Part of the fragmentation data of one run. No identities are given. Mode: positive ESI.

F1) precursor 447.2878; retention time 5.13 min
447.293 (100), 445.278 (2), 161.134 (1), 151.076 (1), 147.114 (1), 147.045 (1), 139.047 (1)

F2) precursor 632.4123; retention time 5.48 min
632.418 (87), 536.235 (30), 465.253 (27), 463.234 (22), 447.243 (44), 445.228 (23), 429.229 (26), 373.272 (27), 356.270 (26), 355.264 (100), 337.249 (17), 159.114 (19), 154.932 (16), 136.922 (18)

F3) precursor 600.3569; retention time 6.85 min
597.364 (3), 596.345 (5), 595.354 (20), 579.346 (7), 578.346 (31), 577.339 (100), 560.330 (5), 559.330 (19)

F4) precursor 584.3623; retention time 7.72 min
580.361 (7), 579.356 (16), 563.355 (5), 562.350 (41), 561.348 (100), 561.286 (6), 544.342 (8), 543.338 (16)

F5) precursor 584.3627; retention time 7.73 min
580.363 (8), 579.358 (21), 563.348 (6), 562.348 (39), 561.347 (100), 561.284 (5), 544.340 (8), 543.334 (21)

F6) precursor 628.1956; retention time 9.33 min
371.103 (24), 359.027 (21), 356.071 (32), 355.069 (100), 300.062 (15), 299.062 (55), 297.083 (12), 285.008 (38), 281.051 (18), 267.000 (13), 225.045 (23), 224.063 (14), 223.062 (58), 73.049 (12)

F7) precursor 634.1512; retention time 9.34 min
634.151 (100), 375.088 (6), 362.029 (10), 359.063 (8), 358.071 (11), 357.068 (24), 355.068 (6), 301.055 (9), 300.062 (6), 226.952 (11), 226.056 (6), 224.062 (7), 223.064 (13)

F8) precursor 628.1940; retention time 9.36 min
371.101 (17), 359.029 (21), 357.067 (23), 356.070 (38), 355.069 (100), 341.020 (11), 300.060 (9), 299.062 (29), 285.010 (29), 281.051 (23), 225.042 (17), 224.063 (14), 223.064 (50), 73.049 (11)

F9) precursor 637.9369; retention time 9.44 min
636.148 (65), 635.151 (82), 618.409 (30), 617.405 (28), 390.850 (34), 87.044 (100)

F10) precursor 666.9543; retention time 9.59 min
646.436 (47), 87.044 (100)

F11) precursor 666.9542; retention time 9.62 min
646.927 (27), 646.429 (30), 203.128 (24), 200.122 (24), 88.043 (22), 87.044 (100)

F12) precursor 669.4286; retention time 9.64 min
669.431 (100), 646.929 (9), 646.422 (5), 226.951 (6), 90.978 (5), 87.044 (18)

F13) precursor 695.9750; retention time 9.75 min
675.957 (34), 675.454 (33), 284.813 (38), 203.128 (47), 117.091 (36), 87.044 (100)

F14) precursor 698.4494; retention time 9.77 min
698.450 (100), 675.950 (4), 675.441 (6), 475.285 (4), 175.131 (4), 87.044 (14)

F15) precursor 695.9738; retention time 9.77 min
675.452 (51), 417.248 (29), 341.197 (30), 203.128 (59), 145.086 (49), 87.045 (100)

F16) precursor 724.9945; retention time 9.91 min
704.966 (22), 704.483 (26), 261.169 (26), 229.143 (27), 117.092 (18), 87.045 (100)

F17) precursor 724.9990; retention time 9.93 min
704.969 (20), 417.245 (15), 359.198 (20), 258.166 (14), 203.129 (17), 117.092 (17), 87.044 (100)

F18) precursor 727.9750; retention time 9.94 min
727.974 (100), 725.500 (6), 725.147 (5), 724.822 (5), 475.292 (5), 203.126 (10), 87.043 (20)

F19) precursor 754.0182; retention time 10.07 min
751.483 (10), 203.127 (18), 200.121 (10), 87.044 (100)

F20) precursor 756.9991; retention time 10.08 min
756.998 (100), 733.994 (6), 733.499 (4), 475.291 (4), 203.131 (4), 87.044 (14)

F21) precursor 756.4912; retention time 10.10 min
756.495 (100), 734.493 (3), 733.488 (3), 284.815 (3), 203.126 (8), 200.120 (3), 145.083 (3), 87.045 (14)

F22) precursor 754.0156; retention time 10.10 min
754.011 (16), 733.492 (16), 203.130 (48), 175.135 (20), 145.087 (16), 87.044 (100), 81.032 (23)

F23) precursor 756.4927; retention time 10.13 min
756.495 (100), 733.993 (3), 261.170 (5), 203.131 (5), 87.044 (15)

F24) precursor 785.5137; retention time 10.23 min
785.516 (100), 783.529 (2), 783.187 (4), 763.517 (2), 762.518 (3), 319.209 (3), 261.171 (6), 203.128 (5), 87.045 (14)

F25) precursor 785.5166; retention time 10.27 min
785.516 (100), 783.509 (2), 783.193 (3), 783.032 (4), 782.859 (4), 765.501 (2), 762.511 (5), 417.232 (2), 261.170 (3), 203.128 (5), 145.086 (3), 87.045 (16)

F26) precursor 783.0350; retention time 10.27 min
781.186 (33), 780.544 (15), 765.506 (18), 762.506 (14), 417.245 (15), 319.210 (25), 261.165 (22), 258.163 (18), 203.130 (54), 145.083 (18), 117.092 (24), 87.045 (100)

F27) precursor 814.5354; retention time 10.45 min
814.538 (100), 261.168 (3), 203.128 (3), 200.118 (5), 157.121 (3), 145.086 (3), 87.046 (9), 81.032 (3)

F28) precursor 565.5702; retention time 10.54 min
565.568 (10), 563.380 (10), 327.338 (22), 311.313 (22), 310.311 (90), 309.324 (14), 300.310 (5), 299.307 (27), 283.281 (20), 282.279 (100), 281.297 (23), 226.950 (16), 158.967 (7), 90.977 (11)

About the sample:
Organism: Mus musculus
Mass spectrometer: maXis
Preparation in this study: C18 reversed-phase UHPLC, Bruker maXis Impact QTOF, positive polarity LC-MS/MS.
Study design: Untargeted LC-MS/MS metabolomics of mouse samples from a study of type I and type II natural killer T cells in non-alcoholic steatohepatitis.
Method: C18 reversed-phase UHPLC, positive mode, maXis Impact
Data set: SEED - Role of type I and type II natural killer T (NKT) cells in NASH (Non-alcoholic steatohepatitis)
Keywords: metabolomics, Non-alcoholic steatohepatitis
